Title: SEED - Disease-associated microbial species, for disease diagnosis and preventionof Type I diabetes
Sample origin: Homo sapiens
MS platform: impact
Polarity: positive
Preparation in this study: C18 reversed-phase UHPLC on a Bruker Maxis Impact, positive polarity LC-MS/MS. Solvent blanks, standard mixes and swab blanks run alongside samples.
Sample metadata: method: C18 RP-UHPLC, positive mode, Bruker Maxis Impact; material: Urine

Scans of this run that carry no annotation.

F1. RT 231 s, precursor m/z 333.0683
105.035  29
123.046  6
149.062  100
150.065  10
173.053  6
179.004  7
180.104  7
181.055  10
191.061  9
197.016  13
209.072  31
210.116  7
214.123  6
215.025  21
228.097  6
229.102  7
229.137  11
240.107  7
243.117  25
257.133  72
267.157  6
285.128  43
303.140  6
316.195  6
318.161  6
331.160  6
331.209  12
333.069  57

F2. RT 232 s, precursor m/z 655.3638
89.061  3
133.087  5
155.072  1
177.115  1
261.136  1
287.154  1
305.164  2
311.084  3
333.066  1
337.111  3
338.115  2
343.168  2
349.189  3
351.185  1
393.217  2
394.217  1
437.244  4
443.170  1
461.181  5
481.267  3
482.270  1
525.297  2
569.323  1
652.355  31
652.858  18
653.359  10
653.861  2
655.364  100

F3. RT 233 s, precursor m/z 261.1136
107.090  2
132.081  3
133.078  2
155.041  2
161.074  7
162.081  7
163.090  3
173.051  3
186.094  5
189.069  2
189.142  6
190.077  2
191.062  4
204.092  6
209.074  8
215.026  3
217.136  5
218.144  8
246.140  100
247.144  15

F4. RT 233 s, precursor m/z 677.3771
89.061  4
133.088  5
177.114  2
261.132  2
287.153  1
305.162  3
323.150  1
333.069  2
335.186  3
337.111  2
349.190  3
351.183  2
351.221  4
365.142  5
365.198  1
366.144  1
367.215  2
393.212  3
431.210  2
437.241  4
481.270  4
525.298  3
569.327  2
674.370  35
674.871  20
675.372  11
675.872  3
677.378  100

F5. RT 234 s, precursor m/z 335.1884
105.035  5
105.071  2
107.050  2
107.085  2
123.045  2
133.067  2
147.119  2
149.063  7
149.099  2
150.065  4
150.092  2
179.003  3
181.050  2
191.064  2
197.015  6
210.114  2
215.026  9
257.135  1
285.070  2
294.925  2
315.052  2
317.183  2
318.208  2
319.214  2
319.247  2
333.176  5
333.222  3
335.188  100

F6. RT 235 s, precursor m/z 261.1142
105.036  3
119.088  2
120.083  3
133.073  2
137.110  3
147.095  2
159.090  2
161.074  8
162.081  7
163.085  3
165.141  3
167.024  2
175.091  2
186.094  5
189.069  4
189.141  6
191.063  3
197.014  2
204.093  9
209.073  7
215.026  5
217.136  2
218.145  9
225.154  2
227.062  3
243.188  2
246.141  100
247.143  12

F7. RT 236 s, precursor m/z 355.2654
136.077  8
151.126  2
152.133  3
164.073  21
165.077  2
165.143  2
182.084  4
197.015  1
209.072  2
235.221  7
241.082  2
259.090  3
263.216  67
264.220  11
277.103  2
281.227  10
282.230  2
296.204  2
319.242  6
326.183  1
335.241  2
337.256  8
338.257  1
353.202  3
353.247  6
355.266  100

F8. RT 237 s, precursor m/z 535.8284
80.057  16
89.061  72
102.068  19
126.094  25
133.089  100
149.064  19
166.092  22
177.116  39
180.103  96
181.109  21
221.144  19
233.081  34
251.087  17
259.090  19
267.164  26
277.102  54
295.158  17
311.189  26
323.152  59
325.160  17
325.203  20
335.191  23
337.113  40
347.177  23
377.153  19
516.282  20
533.290  70
534.295  78

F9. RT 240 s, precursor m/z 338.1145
109.066  18
126.093  18
136.078  19
137.098  20
152.111  30
164.110  17
166.088  18
179.005  27
197.014  30
201.082  19
203.100  25
211.072  22
212.132  22
215.026  36
229.081  45
243.095  18
247.090  100
261.106  17
265.101  51
285.070  21
319.242  22
320.226  39
321.224  18
322.202  31
335.190  38
336.192  68
336.239  39
338.113  39

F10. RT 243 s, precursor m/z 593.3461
343.172  80
344.179  100
345.184  25
346.186  3
466.244  4
467.250  3
468.259  30
469.265  25
470.271  9
591.331  7
593.345  50

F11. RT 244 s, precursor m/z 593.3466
343.173  67
344.180  100
345.185  29
346.188  4
468.260  24
469.266  21
470.274  23
471.278  5
591.331  4
593.347  39

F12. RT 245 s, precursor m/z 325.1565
83.088  18
105.034  14
105.072  12
109.103  13
110.060  15
120.083  14
124.077  17
125.089  19
126.094  31
135.083  14
147.083  12
151.121  15
157.079  18
191.159  17
207.148  12
237.163  12
242.075  25
249.151  16
254.075  16
279.219  19
289.234  36
305.190  18
305.229  20
306.213  25
307.245  89
322.214  21
323.191  100
323.242  25

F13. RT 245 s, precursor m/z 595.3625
126.094  3
166.089  3
343.173  20
344.180  42
345.188  53
346.191  12
468.260  8
469.266  8
470.276  100
471.279  31
472.281  4
593.347  15
595.363  70

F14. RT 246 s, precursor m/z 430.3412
83.088  1
100.077  2
110.062  1
126.094  3
128.073  17
129.077  1
135.121  1
140.110  2
147.118  1
156.105  1
159.119  1
161.135  3
255.216  2
273.227  3
301.100  1
326.167  5
326.666  2
327.166  1
383.136  2
384.145  1
385.200  1
401.147  8
402.152  2
412.329  1
413.322  1
428.242  1
428.324  1
430.341  100

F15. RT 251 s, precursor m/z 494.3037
396.334  53
397.339  18
398.342  2
414.346  100
415.349  33
416.353  4
494.304  18

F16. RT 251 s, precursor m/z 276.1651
86.098  4
95.088  4
109.102  4
112.078  7
123.046  100
124.050  7
131.051  4
138.094  59
139.097  5
140.109  3
149.063  6
152.111  4
153.118  6
154.125  11
155.110  6
185.088  4
191.073  3
203.100  10
219.094  3
221.111  12
229.079  7
234.956  9
247.090  21
252.968  3
260.159  4
260.206  3
265.101  6
276.165  58

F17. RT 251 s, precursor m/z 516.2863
125.098  1
126.094  1
180.105  3
181.108  1
182.194  1
233.082  1
247.094  1
307.195  1
345.171  1
389.126  2
390.130  1
396.335  22
397.337  6
398.343  1
418.316  1
436.323  1
513.362  3
514.214  1
514.278  1
514.326  1
514.360  2
516.287  100

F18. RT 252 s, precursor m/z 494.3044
180.106  3
396.335  55
397.338  17
398.343  3
414.346  100
415.349  34
416.353  5
491.272  2
494.304  21

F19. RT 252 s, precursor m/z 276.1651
86.098  5
112.078  6
123.046  100
124.049  8
131.052  3
137.099  2
138.094  66
139.097  5
140.110  2
145.065  3
149.062  7
151.124  2
152.111  6
152.132  2
153.118  8
154.126  10
155.110  3
185.091  3
203.100  6
211.070  3
219.096  2
221.109  8
229.080  5
234.957  9
247.090  18
252.966  2
265.101  5
276.165  52

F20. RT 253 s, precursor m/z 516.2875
126.095  5
162.130  2
180.105  22
181.110  4
233.083  2
247.091  4
289.100  2
303.163  2
305.106  3
307.160  2
345.168  2
374.102  3
389.125  55
390.127  10
391.123  5
396.335  25
397.338  8
398.346  2
431.279  2
495.311  2
495.353  3
496.354  2
513.292  3
513.363  12
514.214  6
514.307  4
514.358  6
516.287  100

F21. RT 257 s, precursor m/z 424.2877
109.103  8
114.069  100
125.097  10
127.113  7
139.115  21
151.116  14
155.110  13
165.131  9
180.106  10
181.126  7
193.126  10
211.136  11
223.138  10
227.133  7
247.211  7
275.207  20
293.218  85
294.222  18
299.182  27
300.187  9
311.229  17
351.222  7
388.256  23
389.263  8
406.269  13
421.230  7
421.275  7
422.262  16

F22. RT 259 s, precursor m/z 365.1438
95.087  2
120.082  3
121.090  3
126.094  8
134.098  3
136.113  3
138.095  5
160.116  4
166.089  2
168.105  3
178.125  12
180.106  100
181.108  12
206.123  3
220.138  9
238.150  7
247.090  2
308.229  3
330.252  4
346.243  4
347.241  2
348.261  7
349.202  2
349.261  3
363.188  6
363.221  6
363.267  3
365.143  11

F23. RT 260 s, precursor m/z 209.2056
95.062  8
96.069  2
105.036  17
109.078  5
110.084  1
139.126  9
149.063  7
152.134  50
153.138  5
165.142  8
166.149  2
174.988  3
209.206  100

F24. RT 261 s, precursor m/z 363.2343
83.087  2
105.035  4
108.083  3
126.094  5
134.099  2
136.115  3
138.096  4
160.115  2
162.094  2
168.104  4
178.126  11
180.106  100
181.109  10
220.137  9
238.148  7
259.140  3
303.213  3
345.228  2
346.245  3
347.246  3
348.261  2
361.172  3
361.211  4
361.259  2

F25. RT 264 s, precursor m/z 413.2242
99.045  3
107.088  4
109.105  4
124.080  3
124.115  9
125.098  4
145.105  4
147.122  3
148.115  5
149.099  7
161.136  5
172.129  3
180.106  6
206.159  18
207.143  10
224.168  5
245.073  3
273.107  3
302.143  4
378.279  5
393.284  5
396.284  10
410.272  7
410.310  3
411.208  20
411.248  8
411.286  7
413.224  100

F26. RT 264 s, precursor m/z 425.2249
109.103  7
114.068  55
125.098  5
126.095  6
136.078  10
139.114  15
151.116  9
155.109  9
163.115  5
165.131  5
173.121  5
180.105  7
193.127  12
209.081  6
211.138  19
215.027  6
223.138  5
275.210  7
293.218  43
294.221  8
301.197  49
302.199  10
311.228  12
422.272  8
423.211  16
423.244  13
423.283  14
425.225  100

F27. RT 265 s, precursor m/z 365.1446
133.066  17
135.047  19
147.084  22
149.063  53
154.126  62
155.110  20
160.996  29
161.099  22
165.059  30
167.073  26
172.137  31
179.006  40
193.135  24
197.016  71
203.147  34
211.149  20
215.029  100
313.101  19
344.265  19
345.270  18
346.249  31
347.250  19
349.205  27
362.277  45
363.185  35
363.225  43
363.278  42
365.146  89

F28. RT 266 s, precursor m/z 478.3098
142.162  100
154.127  10
156.179  13
163.078  20
172.137  71
173.140  11
180.105  9
184.173  63
185.177  8
197.120  11
238.150  9
261.115  20
286.208  76
287.210  13
304.219  29
334.197  13
380.341  95
381.345  36
382.356  74
383.355  14
398.350  30
399.353  13
400.363  13
458.322  23
475.277  17
475.335  28
476.333  92
478.312  40

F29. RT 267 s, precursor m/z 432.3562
84.083  2
112.077  14
114.069  3
161.136  4
255.217  2
273.226  3
414.346  100
415.349  34
416.351  5
430.332  3
432.358  5

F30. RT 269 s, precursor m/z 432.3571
105.036  3
112.077  8
125.099  3
140.109  8
145.103  3
146.030  3
147.120  3
161.136  8
162.131  13
173.136  3
180.105  4
215.029  3
242.126  6
255.218  3
261.114  3
273.228  6
295.094  2
355.270  3
396.335  7
414.245  3
414.274  4
414.346  100
415.349  33
416.344  3
429.291  4
430.270  2
430.316  4
432.357  94

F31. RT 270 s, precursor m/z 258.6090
77.040  3
95.051  6
105.036  100
106.040  9
112.993  3
117.003  3
133.020  3
151.031  3
160.995  16
163.079  34
164.083  5
179.005  33
180.009  3
191.063  3
193.022  4
197.016  59
198.020  5
209.074  3
211.033  6
215.028  77
216.031  6
229.044  4
233.039  5

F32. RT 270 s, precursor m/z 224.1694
91.055  4
93.072  5
94.067  7
95.052  2
105.038  5
106.067  3
107.088  11
108.083  5
115.058  2
117.073  8
118.069  4
119.076  10
120.083  7
121.091  6
122.098  3
125.098  3
132.083  7
134.099  100
135.102  5
144.083  2
145.092  6
146.099  9
148.117  3
158.100  2
173.121  3
184.973  3
188.146  4
206.154  3

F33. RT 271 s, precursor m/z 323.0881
105.036  4
112.993  2
131.004  3
160.995  17
179.006  39
180.009  3
180.105  4
193.022  4
197.017  75
198.021  5
211.032  8
215.028  100
216.032  7
229.043  7
233.040  7
237.052  2
238.045  3
295.092  6
313.103  8
321.260  2

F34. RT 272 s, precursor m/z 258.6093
77.041  4
95.051  6
105.036  100
106.039  9
112.993  3
131.004  2
133.019  2
160.995  15
163.079  33
164.082  4
179.006  30
180.008  2
191.063  2
193.021  3
197.017  50
198.020  5
209.075  3
211.032  4
215.028  73
216.032  6
229.044  3
233.039  4

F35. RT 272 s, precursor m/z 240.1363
77.040  4
95.051  6
105.036  100
106.039  10
163.079  23
164.083  3

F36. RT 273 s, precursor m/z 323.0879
105.036  3
150.131  2
160.995  17
179.006  35
180.008  2
180.106  3
193.022  3
197.017  67
198.021  6
211.032  3
215.028  100
216.031  5
229.044  4
233.038  5
295.093  5
313.103  5
321.259  2

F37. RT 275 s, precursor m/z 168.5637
70.982  4
77.039  12
82.982  3
84.962  11
95.051  20
105.037  100
106.039  5
110.979  4
112.993  21
115.010  15
117.006  5
128.988  4
131.005  18
133.020  7
145.022  2
147.036  2
149.015  15
151.029  4
167.028  7

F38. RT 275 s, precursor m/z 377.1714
105.036  24
145.073  8
157.056  4
160.995  13
163.079  3
173.053  4
179.006  27
189.047  3
191.064  11
197.017  48
197.088  24
198.021  4
206.093  12
207.061  3
209.073  12
215.028  72
216.031  6
233.039  5
237.048  4
255.061  6
258.108  100
259.111  5
277.081  11
295.093  53
296.095  8
313.103  29
314.106  5
319.056  3

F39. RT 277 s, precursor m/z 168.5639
56.968  4
77.041  26
84.961  20
95.052  35
105.038  100
106.039  8
110.978  3
112.993  25
115.008  11
117.004  5
128.986  4
131.005  29
133.019  13
135.005  3
146.999  3
149.015  15
151.031  17
160.995  4
167.025  10

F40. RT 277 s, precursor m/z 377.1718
105.036  25
145.074  8
157.056  3
160.995  12
163.080  3
173.054  4
179.006  27
191.063  10
197.017  44
197.088  23
198.021  3
206.093  12
207.061  3
209.074  10
215.028  70
216.032  6
233.040  4
237.050  3
249.107  3
255.062  5
258.108  100
259.110  6
277.082  11
295.092  51
296.096  9
313.103  27
314.107  3
319.058  3

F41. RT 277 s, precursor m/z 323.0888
105.036  3
160.995  19
179.006  38
180.010  3
197.017  67
198.020  5
215.028  100
216.031  6
233.038  6
295.093  7
313.104  6

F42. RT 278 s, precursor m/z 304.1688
80.052  24
105.036  35
160.995  22
173.052  11
179.005  39
189.049  9
191.063  16
197.017  79
207.061  9
209.074  15
213.086  14
215.028  100
216.029  7
217.082  8
229.081  21
231.095  30
233.040  8
243.097  9
247.091  38
251.102  12
253.118  7
257.113  9
269.113  63
270.117  10
271.129  16
287.124  72
288.126  9
295.092  15

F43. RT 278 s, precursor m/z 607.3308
180.106  15
220.123  3
232.123  4
247.093  5
261.115  5
269.113  7
287.124  8
301.161  2
305.155  2
351.194  9
352.194  2
365.145  5
366.148  4
367.151  2
367.216  3
369.204  46
370.207  8
386.314  3
387.215  100
388.219  22
389.218  4
605.430  8
607.333  7

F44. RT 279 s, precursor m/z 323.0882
105.037  3
154.126  3
160.995  16
179.006  36
180.105  4
197.017  67
198.019  4
215.028  100
216.030  6
233.039  4
237.202  2
255.059  2
295.094  9
313.103  5
321.260  3

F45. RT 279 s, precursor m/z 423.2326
97.105  21
105.035  15
107.088  13
114.070  18
125.099  59
171.106  24
189.116  47
197.017  17
215.027  31
217.148  47
227.133  33
245.144  53
258.107  42
263.088  11
287.123  17
295.090  17
313.106  17
369.234  16
387.245  41
399.120  18
403.256  12
404.288  12
406.279  13
406.296  13
417.131  12
420.255  47
421.264  100
421.318  15

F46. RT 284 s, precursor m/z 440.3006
105.072  7
131.089  13
133.104  11
143.088  8
145.104  8
147.119  7
157.104  8
175.115  37
176.119  16
180.105  11
233.084  18
235.138  49
236.141  18
245.076  6
251.184  8
315.215  100
316.215  16
317.140  10
318.146  6
377.165  25
378.169  24
383.306  6
437.182  14
437.290  17
438.188  12
438.228  6
438.271  8
438.311  14

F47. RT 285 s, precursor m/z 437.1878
133.104  2
175.116  5
235.138  11
317.143  2
377.167  7
435.173  100
435.246  8
435.282  11
437.183  6

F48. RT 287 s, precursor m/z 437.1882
97.103  3
105.071  3
125.099  5
126.102  3
131.087  3
133.104  4
147.119  3
157.103  3
175.116  17
176.119  4
189.118  4
213.168  3
227.133  5
228.135  4
235.139  32
236.142  6
245.144  5
246.149  5
317.144  8
365.292  4
377.166  23
378.169  4
383.302  3
434.277  3
435.173  100
435.247  18
435.282  23
437.188  9

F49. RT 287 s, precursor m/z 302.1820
84.082  8
86.098  5
112.078  63
113.082  6
123.047  100
124.048  6
131.052  8
136.078  4
138.095  19
141.073  15
149.064  8
156.180  7
164.111  26
166.091  5
169.068  19
171.082  5
179.134  35
180.107  5
180.140  14
187.079  5
215.074  8
215.122  8
228.128  6
229.140  7
230.145  7
243.154  45
244.158  7
302.183  90

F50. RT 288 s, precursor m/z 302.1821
84.081  8
95.086  6
112.078  63
123.046  100
124.081  8
138.094  22
141.073  9
149.065  11
151.042  6
151.104  10
159.046  7
164.110  20
169.068  13
171.084  7
178.128  8
179.134  28
180.105  6
180.142  15
215.073  6
215.123  7
226.128  6
227.066  6
230.149  8
243.155  46
244.159  12
245.075  12
282.250  10
302.182  85

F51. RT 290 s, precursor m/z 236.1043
81.072  8
83.088  6
97.103  8
105.035  28
131.003  11
149.016  16
153.025  25
165.025  7
167.028  5
171.037  42
173.051  7
175.031  6
181.059  5
183.036  14
189.047  72
191.041  5
193.044  10
197.053  11
199.069  9
201.047  23
207.058  18
209.054  34
215.064  13
217.080  9
219.060  7
227.064  100
228.067  11
231.060  9
